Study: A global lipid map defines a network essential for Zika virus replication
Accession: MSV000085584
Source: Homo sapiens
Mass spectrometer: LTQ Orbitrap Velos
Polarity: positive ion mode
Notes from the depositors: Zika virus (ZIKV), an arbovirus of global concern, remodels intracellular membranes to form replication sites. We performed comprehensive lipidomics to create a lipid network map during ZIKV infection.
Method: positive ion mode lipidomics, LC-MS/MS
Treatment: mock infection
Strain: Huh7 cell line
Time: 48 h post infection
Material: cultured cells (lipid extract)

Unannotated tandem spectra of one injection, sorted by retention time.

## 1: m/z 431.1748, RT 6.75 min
m/z                 Relative intensity
98.9839             0.188
128.9537            0.023
159.0804            0.010
161.0352            0.012
193.0446            0.008
208.9530            0.068
210.9505            0.029
215.1425            0.043
223.0515            0.041
243.0181            0.037
271.2053            0.059
279.1140            0.055
311.2975            0.011
319.0499            0.040
319.1090            0.049
335.1768            0.032
371.1618            0.040
373.1679            0.008
375.1116            0.069
375.1712            0.101
431.1742            1.000

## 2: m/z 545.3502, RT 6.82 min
m/z                 Relative intensity
124.9915            0.047
129.0396            0.082
167.8825            0.065
183.9934            0.138
185.1232            0.043
385.0440            0.044
388.3057            0.056
401.3363            0.041
459.9550            0.215
460.8399            0.142
461.9155            0.044
462.9893            0.159
464.0338            0.075
468.0372            0.071
469.2966            0.042
473.6559            0.282
485.1039            1.000
486.2491            0.295
487.2255            0.316
501.0015            0.068
503.2442            0.116
513.0880            0.043
527.2095            0.823
528.2705            0.085
536.2397            0.063

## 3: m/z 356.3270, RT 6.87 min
m/z                 Relative intensity
127.1626            0.079
171.0422            0.070
180.9872            0.334
212.2339            0.118
223.0652            0.055
229.1581            0.076
230.1473            0.187
247.1682            0.155
252.2547            0.082
255.1313            0.085
259.9328            0.058
263.3294            0.215
267.0284            0.102
269.2556            0.130
270.9241            0.206
274.1020            0.172
274.8803            0.115
279.1721            0.077
282.2625            0.208
283.1530            0.060
285.3210            0.472
292.1403            0.067
296.0920            0.054
297.0931            0.143
298.9801            0.110
300.2658            0.122
301.3281            0.069
310.9771            0.049
312.0106            0.118
312.9776            0.092
315.0257            0.174
330.9095            0.109
331.8359            0.085
338.3361            0.803
339.2913            1.000
346.2113            0.098

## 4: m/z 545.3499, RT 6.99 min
m/z                 Relative intensity
269.9041            0.105
274.1782            0.089
296.3275            0.090
345.1534            0.086
346.2131            0.065
357.0953            0.147
359.1822            0.481
373.0668            0.102
374.1109            0.070
384.3340            0.102
385.2744            0.112
400.8695            0.075
409.2740            0.140
411.2631            0.094
429.2080            0.133
433.4538            0.094
442.8874            0.110
447.4199            0.080
459.7991            0.526
460.8046            0.359
461.8317            0.071
462.9836            0.349
463.9908            0.081
485.1402            0.760
486.1291            0.282
487.2202            1.000
488.0824            0.079
488.9972            0.150
490.4438            0.071
501.5147            0.273
505.1528            0.075
508.8319            0.183
527.1877            0.661
527.9301            0.516
529.1044            0.159
536.4405            0.212

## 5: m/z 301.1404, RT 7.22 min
m/z                 Relative intensity
125.1066            0.059
133.0424            0.108
139.0489            0.070
140.1092            0.036
148.0441            0.068
161.0243            0.035
177.0620            0.031
179.1610            0.055
201.2260            0.068
207.1882            0.068
216.2010            0.039
219.1570            0.109
223.1029            0.138
226.2219            0.029
227.1401            0.035
235.2167            0.103
240.2923            0.584
241.0033            0.297
242.3058            0.069
243.1988            0.026
245.0494            0.149
253.3037            0.025
254.3131            0.065
255.1829            0.360
260.2159            0.049
265.1126            0.075
269.0887            0.060
273.2260            0.105
282.0195            0.058
283.3059            0.608
284.2867            0.054
291.7787            0.135
301.1441            1.000

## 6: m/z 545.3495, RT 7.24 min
m/z                 Relative intensity
260.9549            0.098
283.3060            0.131
296.0359            0.063
357.3445            0.058
359.1764            0.229
379.2226            0.081
381.1164            0.065
383.1340            0.104
399.4147            0.081
414.7555            0.076
427.3825            0.160
431.7983            0.058
437.9530            0.092
447.4370            0.074
459.1588            0.191
460.1551            0.437
461.1669            0.297
463.0808            0.365
464.0973            0.161
469.3466            0.090
485.0515            0.853
486.2997            0.247
487.0958            0.341
488.0777            0.225
489.2447            1.000
490.1659            0.263
499.3119            0.061
503.1596            0.079
504.5630            0.171
509.2388            0.070
511.1876            0.060
513.4321            0.061
526.1194            0.111
527.1909            0.619
528.0684            0.352
528.8296            0.155

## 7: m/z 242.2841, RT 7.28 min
m/z                 Relative intensity
113.1200            0.160
141.1072            0.374
142.0856            0.026
154.9287            0.094
182.1852            0.103
201.0685            0.036
224.2467            0.039
242.2871            1.000

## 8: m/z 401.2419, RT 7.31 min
m/z                 Relative intensity
132.0068            0.169
156.0068            0.113
173.0332            1.000
341.2688            0.048
343.1894            0.112

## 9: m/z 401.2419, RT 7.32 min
m/z                 Relative intensity
131.9507            0.073
155.9490            0.080
173.0042            1.000
341.2402            0.245
342.2574            0.066
343.1915            0.210

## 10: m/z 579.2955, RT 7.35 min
m/z                 Relative intensity
409.2045            0.064
465.1320            1.000
521.1316            0.124
523.1938            0.301

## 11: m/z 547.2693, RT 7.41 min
m/z                 Relative intensity
104.1073            0.059
128.9523            0.096
184.0734            1.000
185.0777            0.166
226.8514            0.054
242.2811            0.081
291.8051            0.077
401.3023            0.061
433.1552            0.072
438.8322            0.057
544.5353            0.060

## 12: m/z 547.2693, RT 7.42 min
m/z                 Relative intensity
184.1043            0.568
185.0502            0.080
243.2637            0.069
371.0960            0.043
433.1744            0.046
462.0648            0.042
464.9608            0.069
487.2345            0.303
488.4189            0.072
489.2262            0.253
490.1566            0.174
491.2041            0.062
505.2385            0.043
511.2672            0.041
528.3856            0.625
529.3793            1.000
530.4173            0.618
538.6133            0.065

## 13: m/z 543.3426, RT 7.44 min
m/z                 Relative intensity
128.9535            0.120
146.9819            0.365
280.9949            0.236
339.2894            0.200
431.1010            0.065
485.2642            0.245
487.1623            1.000
488.1640            0.063

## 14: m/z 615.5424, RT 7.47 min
m/z                 Relative intensity
364.1735            0.059
416.1896            0.059
460.3751            0.073
476.3857            0.364
477.4273            0.089
502.4176            0.135
503.3912            1.000
504.3810            0.202
513.2112            0.041
557.2606            0.115
598.4024            0.069

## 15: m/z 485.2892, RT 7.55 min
m/z                 Relative intensity
133.0799            1.000
147.0590            0.087
169.0543            0.159
187.0930            0.064
333.1579            0.147
335.1621            0.075
351.1695            0.382
467.2468            0.048

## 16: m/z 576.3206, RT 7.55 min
m/z                 Relative intensity
104.1069            0.553
433.1537            0.239
459.2485            1.000
482.9160            0.043
518.3212            0.422

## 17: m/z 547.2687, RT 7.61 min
m/z                 Relative intensity
184.0918            0.071
339.3258            0.047
487.3022            0.101
491.1046            1.000
528.3482            0.244
529.3113            0.488
530.3933            0.217

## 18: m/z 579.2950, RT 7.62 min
m/z                 Relative intensity
465.0930            0.974
497.0080            0.054
519.2921            0.140
521.0490            0.435
522.1956            0.049
523.1871            1.000
561.5198            0.041

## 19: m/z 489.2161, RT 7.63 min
m/z                 Relative intensity
147.0211            0.062
321.0286            0.420
377.0914            1.000
433.1537            0.232
489.2164            0.562

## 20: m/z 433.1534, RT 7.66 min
m/z                 Relative intensity
215.1935            0.118
223.0759            0.104
245.0240            0.107
271.2039            0.082
279.1447            0.318
321.0625            0.322
335.1725            0.675
377.0966            1.000

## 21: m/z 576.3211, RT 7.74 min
m/z                 Relative intensity
236.1142            0.077
237.2833            0.051
247.2477            0.079
291.1158            0.062
303.1725            0.044
339.3256            0.111
353.0930            0.051
376.2463            0.062
415.2575            0.052
429.3206            0.060
433.2480            0.114
437.4191            0.042
440.2655            0.043
456.3414            0.053
470.7269            0.049
491.1989            0.316
492.1806            0.080
494.0856            0.054
495.3859            0.188
513.2561            0.107
514.4230            0.096
515.2003            0.282
516.2709            0.339
517.1541            0.327
518.2639            1.000
519.1681            0.264
520.2935            0.389
530.2618            0.061
531.8408            0.091
532.9167            0.124
540.3383            0.132
548.2567            0.055
550.9852            0.105
557.5861            0.046
558.3398            0.253
559.3126            0.434

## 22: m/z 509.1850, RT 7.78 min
m/z                 Relative intensity
241.1665            0.042
271.2222            0.056
279.1588            0.060
321.1212            0.083
335.1378            0.293
397.0463            0.114
421.3060            0.046
422.3394            0.102
424.0065            0.100
425.1031            0.041
426.8926            0.125
449.1099            0.101
450.3201            0.074
451.2100            0.144
453.0568            1.000
479.2360            0.071
491.2639            0.151
493.0916            0.048

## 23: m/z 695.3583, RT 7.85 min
m/z                 Relative intensity
339.6944            0.182
372.0982            0.081
417.0962            0.093
461.1444            0.068
477.0400            0.070
510.3580            0.112
524.8699            0.222
555.9280            0.166
570.3704            0.228
581.3031            0.098
583.5300            0.109
592.1914            0.134
597.4722            0.351
598.5438            0.291
603.4454            0.077
610.0889            0.216
611.0954            0.166
612.8353            0.193
613.6656            0.101
614.3705            0.121
621.6143            0.089
627.2408            0.226
636.8466            0.542
637.4924            0.795
638.4714            0.251
639.2819            0.144
641.3942            0.072
651.0381            0.167
657.0575            0.470
659.1428            0.147
660.1949            0.127
675.3564            0.074
677.3005            0.311
678.4960            0.297
686.6710            1.000
687.5455            0.148

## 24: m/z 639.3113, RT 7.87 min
m/z                 Relative intensity
393.0865            0.044
394.0895            0.078
395.0916            0.067
526.1847            0.131
527.1864            0.300
582.2452            0.212
583.2491            1.000
639.3118            0.171

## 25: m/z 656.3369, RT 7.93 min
m/z                 Relative intensity
94.9359             0.182
96.0277             0.174
147.1170            1.000
161.1801            0.158
197.8670            0.179
208.0635            0.197
214.9571            0.181
303.1562            0.186
352.7970            0.193
359.2974            0.189
369.3069            0.168
469.0921            0.547
470.0901            0.248
525.1525            0.169
582.2369            0.254
583.2460            0.898
639.3082            0.716

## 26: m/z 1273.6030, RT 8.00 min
m/z                 Relative intensity
525.1616            0.146
581.2620            0.416
637.3148            1.000

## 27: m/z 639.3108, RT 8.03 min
m/z                 Relative intensity
393.0860            0.042
394.0896            0.075
395.0917            0.069
526.1832            0.159
527.1865            0.291
582.2457            0.219
583.2491            1.000
639.3121            0.168

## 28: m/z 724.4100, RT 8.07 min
m/z                 Relative intensity
229.9738            0.066
243.0751            0.084
381.9167            0.085
399.9161            0.092
470.9026            0.058
493.3627            0.103
545.2617            0.066
582.1348            0.084
583.9783            0.171
595.4176            0.104
608.2750            0.144
619.3321            0.151
621.2593            0.105
625.5654            0.206
626.7229            0.067
637.3228            1.000
638.6122            0.366
639.4113            0.246
642.3770            0.133
643.4247            0.061
647.4627            0.070
659.4458            0.071
664.2579            0.301
666.0631            0.566
667.1618            0.113
675.4469            0.276
680.2303            0.101
681.3655            0.330
683.3546            0.119
686.3611            0.105
688.2620            0.065
690.4530            0.292
694.5327            0.095
696.8484            0.071
706.3774            0.391
707.4173            0.197

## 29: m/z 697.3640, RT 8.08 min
m/z                 Relative intensity
247.0570            0.043
299.8013            0.046
310.2623            0.052
371.1874            0.059
508.1573            0.075
535.0944            0.043
541.5201            0.058
559.4963            0.096
577.6529            0.124
582.3797            0.042
594.1832            0.103
599.6282            0.367
610.3379            0.092
612.4888            0.148
615.2697            0.177
629.0427            0.042
637.3400            0.981
638.3570            0.661
639.2465            0.271
641.4966            0.078
650.1011            0.095
655.5879            0.056
659.4875            1.000
660.3947            0.078
667.9220            0.064
672.1132            0.051
678.7148            0.074
679.5527            0.264
680.5240            0.145
688.5743            0.285

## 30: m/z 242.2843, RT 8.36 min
m/z                 Relative intensity
85.1179             1.000
158.0209            0.063

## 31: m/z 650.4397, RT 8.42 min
m/z                 Relative intensity
183.9773            1.000
307.2028            0.077
565.3122            0.062
569.0856            0.052
581.2698            0.053
590.7643            0.041
592.8514            0.081
595.2288            0.057
632.4788            0.081
633.4401            0.158

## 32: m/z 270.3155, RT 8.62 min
m/z                 Relative intensity
99.1211             0.441
126.9679            0.305
148.1796            0.078
169.1531            0.174
170.1652            0.086
182.1541            0.089
194.1302            0.162
196.1536            0.108
201.7674            0.075
212.1762            0.084
214.0079            0.068
225.8575            0.098
228.1612            0.280
229.1537            0.200
242.2136            0.101
252.3111            0.692
253.2255            1.000

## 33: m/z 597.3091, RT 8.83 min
m/z                 Relative intensity
250.8332            0.062
325.2371            0.062
327.1040            0.043
331.0098            0.043
359.4237            0.063
387.1576            0.067
419.1761            0.083
455.2495            1.000
457.2079            0.046
458.0834            0.064
470.6988            0.054
475.5261            0.081
481.2085            0.065
489.3878            0.054
490.4560            0.156
499.4005            0.051
507.5267            0.267
511.8835            0.047
513.0899            0.127
515.1588            0.323
537.1860            0.338
538.0711            0.096
539.0880            0.457
540.2202            0.082
541.2836            0.114
547.0793            0.082
553.3101            0.088
554.3953            0.100
555.1835            0.064
557.2364            0.044
560.9426            0.044
572.8574            0.054
578.8307            0.193
579.5767            0.186
580.4825            0.101
585.1944            0.069

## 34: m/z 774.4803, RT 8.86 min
m/z                 Relative intensity
255.3214            0.040
397.4183            0.050
547.3970            0.045
669.6962            0.061
689.2296            0.083
690.1063            0.056
691.7780            0.055
692.5407            0.079
714.2608            0.047
715.2827            0.053
756.7260            0.131
757.6580            1.000

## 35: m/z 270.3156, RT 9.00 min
m/z                 Relative intensity
127.1363            0.029
147.1721            0.007
150.1585            0.005
169.1736            0.021
170.1935            0.006
185.0132            0.012
188.1955            0.010
213.2183            0.011
225.9330            0.007
228.2410            0.023
234.0703            0.017
252.1619            0.046
253.2607            0.031
270.3120            1.000

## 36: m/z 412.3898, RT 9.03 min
m/z                 Relative intensity
118.0084            0.050
125.9709            0.054
128.9535            0.220
149.0147            0.060
180.8233            0.062
244.9304            0.086
248.0801            0.057
268.8967            0.070
295.1947            0.310
296.7999            0.054
301.1417            0.366
304.2068            0.066
311.2944            1.000
313.2042            0.116
324.3268            0.099
366.8546            0.058
395.4002            0.134

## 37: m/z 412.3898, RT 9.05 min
m/z                 Relative intensity
277.3044            0.041
295.2521            0.117
301.2057            0.193
311.3535            1.000
314.3153            0.056
327.0468            0.175
327.9948            0.050
336.3379            0.049
349.1185            0.051
352.2437            0.205
353.2255            0.624
354.3392            0.636
355.2263            0.104
368.0610            0.065
370.3143            0.059
371.2808            0.400
380.3298            0.040
394.3569            0.306
395.4002            0.506

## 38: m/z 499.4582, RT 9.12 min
m/z                 Relative intensity
409.4791            1.000
417.3420            0.136
467.3961            0.074
499.4608            0.041

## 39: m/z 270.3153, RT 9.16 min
m/z                 Relative intensity
113.9280            0.275
168.1280            0.142
198.2244            0.545
234.1495            0.205
252.2896            1.000
253.1186            0.190

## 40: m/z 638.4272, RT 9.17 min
m/z                 Relative intensity
165.0313            0.132
241.0623            0.063
297.1251            0.077
298.1282            0.067
353.1877            0.564
354.1912            0.699
525.2236            0.069
526.1630            0.065
526.2271            0.226
581.2844            0.115
582.2875            1.000
